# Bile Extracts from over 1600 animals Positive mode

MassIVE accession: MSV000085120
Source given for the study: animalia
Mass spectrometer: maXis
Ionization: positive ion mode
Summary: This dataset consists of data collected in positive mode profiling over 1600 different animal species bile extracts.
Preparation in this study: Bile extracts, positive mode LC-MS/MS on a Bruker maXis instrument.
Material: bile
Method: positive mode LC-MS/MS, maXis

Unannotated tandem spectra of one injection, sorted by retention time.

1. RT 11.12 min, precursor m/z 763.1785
763.1774   100; 707.4591   8; 625.5161   6; 621.4898   6; 583.4723   9; 561.4836   4; 561.4627   3; 431.0791   3; 418.0341   3; 417.0273   2; 416.0216   3; 415.0308   3; 361.0242   3; 360.0163   2; 359.0304   5; 355.0675   4; 302.0632   3; 301.0580   6; 300.0588   7; 299.0593   10; 239.0915   5; 225.0428   4; 185.0789   5; 184.0756   36; 167.0565   7; 164.0064   4; 146.9851   15; 120.9693   4

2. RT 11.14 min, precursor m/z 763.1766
763.1775   100; 707.4662   9; 625.5048   5; 622.4972   6; 622.4529   3; 621.4592   4; 584.4719   4; 583.4730   10; 583.4095   3; 561.4818   5; 431.0906   3; 417.0090   3; 361.0240   6; 360.0307   6; 359.0271   6; 313.2744   3; 301.0604   7; 300.0628   7; 299.0612   7; 281.0577   4; 241.0986   4; 239.0943   6; 225.0462   3; 185.0779   10; 184.0753   47; 167.0607   6; 164.0075   5; 146.9838   14

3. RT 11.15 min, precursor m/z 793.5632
793.5540   6; 783.5790   5; 782.5730   9; 780.5530   2; 778.5362   4; 746.4791   3; 745.4847   7; 734.4636   3; 733.4803   7; 622.4780   3; 621.4811   7; 610.4910   3; 609.4877   6; 587.5052   2; 185.0778   7; 184.0743   100; 146.9839   12

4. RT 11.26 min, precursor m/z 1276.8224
899.5661   5; 898.5533   6; 873.5449   6; 873.5065   4; 872.5284   9; 856.4221   3; 832.5788   5; 832.4925   4; 831.5590   23; 830.5726   42; 829.5610   5; 828.5532   11; 810.5688   4; 807.5444   4; 806.5704   8; 806.5256   8; 805.5679   42; 804.5497   100; 804.3602   6; 780.5374   5; 772.4956   4; 771.4975   7; 755.5292   4; 754.5216   5; 746.4470   4; 745.4858   8; 146.9796   5

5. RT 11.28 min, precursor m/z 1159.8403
831.5714   8; 830.5678   18; 830.5100   12; 808.5604   8; 807.5657   8; 806.5236   12; 805.5510   42; 804.5482   86; 784.5925   12; 783.5777   20; 782.5432   27; 780.5450   10; 778.5256   11; 756.5446   8; 755.5392   36; 754.5312   53; 745.4674   12; 745.4177   7; 733.5641   12; 732.5338   14; 728.5177   9; 725.5477   8; 721.4897   8; 720.4694   7; 695.4600   12; 185.0778   7; 184.0730   100; 146.9802   7

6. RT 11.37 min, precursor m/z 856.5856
854.5768   14; 799.4932   8; 798.5050   8; 797.5063   19; 797.4751   16; 796.4929   10; 795.5109   9; 793.5898   6; 792.5712   6; 756.5736   5; 674.5319   22; 673.5162   48; 673.4293   14; 672.4987   7; 671.5009   22; 652.5638   6; 651.5224   6; 650.5143   5; 516.2639   5; 515.2443   6; 442.1474   5; 256.1161   8; 184.0725   19; 161.1372   5; 147.9927   6; 146.9837   100; 121.1019   5; 97.1073   5

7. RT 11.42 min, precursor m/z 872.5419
807.5593   3; 806.5652   16; 805.5568   42; 805.4106   5; 804.5563   100; 802.5501   4; 747.4916   5; 747.4353   3; 746.4787   26; 746.3839   3; 745.4806   56; 745.3010   2; 745.2411   2; 624.4981   3; 623.4818   5; 622.4872   35; 621.4852   82; 621.3993   8; 619.4598   3; 600.5244   4; 599.5138   11; 489.2232   4; 441.2459   2; 313.2747   5; 298.1369   2; 184.0768   4; 164.9927   5; 146.9836   50

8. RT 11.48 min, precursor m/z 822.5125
772.4733   3; 771.4630   6; 765.4824   5; 763.5001   5; 755.5320   15; 754.5245   21; 754.4174   5; 697.4547   3; 696.4683   8; 696.4144   6; 695.4547   14; 648.5001   4; 647.4946   12; 641.5193   5; 639.4808   7; 635.5157   5; 623.4808   5; 622.4680   3; 573.4641   3; 572.4733   5; 571.4603   21; 571.3790   3; 549.4865   6; 185.0696   9; 184.0722   100; 146.9830   39; 146.9559   4; 111.1169   3

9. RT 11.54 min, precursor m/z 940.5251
873.5087   6; 806.5550   19; 805.5522   40; 805.4671   8; 804.5466   100; 804.4419   10; 804.3727   15; 754.4545   6; 746.4893   31; 746.3846   5; 745.4797   38; 647.4971   5; 623.4933   9; 623.4407   6; 622.4835   16; 622.4131   8; 621.4847   44; 621.3702   8; 600.5227   8; 599.4840   10; 313.2758   11; 263.2243   5; 209.0713   7; 204.1733   6; 184.0789   7; 146.9846   37; 121.1078   7

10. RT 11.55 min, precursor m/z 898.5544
832.5760   23; 831.5782   47; 830.5676   100; 830.4530   18; 829.5522   5; 828.5466   10; 773.5183   8; 772.4927   29; 771.4969   62; 771.3357   4; 769.4544   5; 649.5133   7; 648.5090   57; 647.4904   54; 647.3790   6; 646.4922   6; 645.4789   7; 626.5266   9; 625.5223   11; 625.4744   5; 339.2767   5; 298.1672   8; 298.1245   4; 184.0749   12; 165.0051   6; 146.9832   67; 146.9521   8; 146.9264   4

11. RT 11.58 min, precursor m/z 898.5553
832.5728   15; 831.5747   61; 831.4591   10; 831.3922   5; 830.5652   100; 830.4764   14; 830.4135   7; 829.5609   5; 828.5645   9; 772.5028   38; 772.4099   6; 771.4962   67; 770.4841   6; 769.4684   5; 649.4968   9; 648.5114   33; 648.4882   27; 648.4124   5; 647.5063   64; 647.3173   6; 626.5274   9; 625.5192   16; 623.4924   5; 298.1566   25; 184.0712   11; 165.0002   8; 146.9850   47; 131.0918   5

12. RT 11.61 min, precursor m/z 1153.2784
1153.2805   100; 1151.2830   89; 1151.1146   8; 1151.0450   4; 1150.8884   4; 830.5949   6; 805.5582   9; 805.4647   3; 804.5513   9; 781.5718   3; 780.5574   7; 771.5218   3; 755.5377   4; 754.5227   11; 746.4980   3; 745.4744   6; 695.4788   3; 571.4631   4; 431.0885   3; 373.0968   4; 372.0975   2; 359.0320   3; 357.0645   4; 356.0692   5; 355.0718   5; 300.0688   3; 184.0745   17; 146.9817   6
